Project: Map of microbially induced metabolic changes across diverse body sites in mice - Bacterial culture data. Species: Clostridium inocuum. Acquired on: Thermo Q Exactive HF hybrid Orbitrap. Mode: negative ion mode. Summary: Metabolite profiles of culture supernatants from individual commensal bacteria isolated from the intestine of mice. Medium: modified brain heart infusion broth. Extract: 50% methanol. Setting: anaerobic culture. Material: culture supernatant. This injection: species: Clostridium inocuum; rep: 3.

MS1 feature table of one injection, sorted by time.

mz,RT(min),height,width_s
349.100,8.05,1.2e4,3
522.291,8.05,1.1e4,5
306.093,8.06,5.5e4,29
290.087,8.06,2.5e4,11
617.273,8.06,1.8e4,5
227.103,8.06,1.5e4,5
286.077,8.06,1.5e4,21
262.085,8.07,9.3e4,3
278.113,8.07,6.1e4,3
472.239,8.07,5.8e4,3
548.245,8.07,4.2e4,3
265.093,8.07,2.8e4,4
218.115,8.07,2.0e4,5
329.131,8.07,1.8e4,3
484.275,8.07,1.5e4,8
353.092,8.07,1.4e4,5
350.134,8.07,1.1e4,3
208.082,8.07,1.1e4,5
324.116,8.07,1.1e4,3
250.093,8.09,9.3e4,6
360.176,8.09,3.2e4,4
303.062,8.09,1.9e4,4
427.218,8.09,1.7e4,5
316.150,8.10,9.8e4,4
157.871,8.10,5.0e4,3
439.218,8.10,5.0e4,4
454.265,8.10,3.5e4,4
253.079,8.10,2.4e4,3
327.166,8.10,1.3e4,4
364.147,8.10,1.2e4,2
241.079,8.11,8.9e4,3
447.190,8.11,7.3e4,4
301.150,8.11,4.5e4,4
349.160,8.11,2.5e4,10
386.152,8.11,2.4e4,3
355.197,8.11,2.4e4,4
113.008,8.11,1.9e4,8
473.223,8.11,1.8e4,4
356.142,8.11,1.7e4,5
459.244,8.11,1.3e4,3
688.325,8.11,1.2e4,3
305.074,8.11,1.2e4,4
417.233,8.11,1.1e4,3
357.103,8.11,1.1e4,2
237.087,8.12,1.1e5,5
583.307,8.12,1.0e5,3
112.963,8.12,2.3e4,19
245.125,8.12,1.3e4,4
279.097,8.12,1.1e4,4
293.113,8.14,7.9e4,3
277.085,8.14,6.4e4,2
174.076,8.14,6.2e4,3
198.049,8.14,5.3e4,2
300.155,8.14,1.4e4,3
380.144,8.14,1.2e4,2
296.098,8.14,1.1e4,5
326.132,8.15,1.0e5,5
360.187,8.15,6.9e4,3
406.192,8.15,5.1e4,3
505.195,8.15,4.5e4,3
332.181,8.15,3.9e4,3
682.375,8.15,2.7e4,4
242.125,8.15,2.4e4,4
295.092,8.15,1.6e4,2
259.141,8.15,1.4e4,5
187.108,8.16,8.7e4,4
346.160,8.16,7.8e4,3
332.099,8.16,5.6e4,13
309.108,8.16,5.5e4,3
373.171,8.16,4.1e4,3
343.197,8.16,1.9e4,4
371.192,8.16,1.2e4,8
575.335,8.16,1.1e4,6
342.126,8.16,1.1e4,6
267.097,8.17,5.6e4,2
348.122,8.17,4.0e4,5
360.176,8.17,2.2e4,3
640.328,8.17,2.1e4,3
486.233,8.17,1.4e4,5
300.191,8.17,1.3e4,4
252.098,8.17,1.2e4,11
316.150,8.19,1.1e5,3
216.048,8.19,7.5e4,3
329.181,8.19,7.3e4,4
258.069,8.19,5.6e4,2
144.027,8.19,3.1e4,2
421.181,8.19,2.6e4,5
72.009,8.19,2.2e4,2
240.009,8.19,1.9e4,3
187.996,8.19,1.5e4,4
457.228,8.19,1.4e4,3
160.061,8.19,1.3e4,5
338.134,8.19,1.3e4,4
379.160,8.19,1.1e4,4
161.993,8.19,1.1e4,3
113.035,8.20,1.1e5,4
114.019,8.20,5.3e4,4
230.113,8.20,5.0e4,3
187.071,8.20,4.5e4,3
374.155,8.20,4.1e4,4
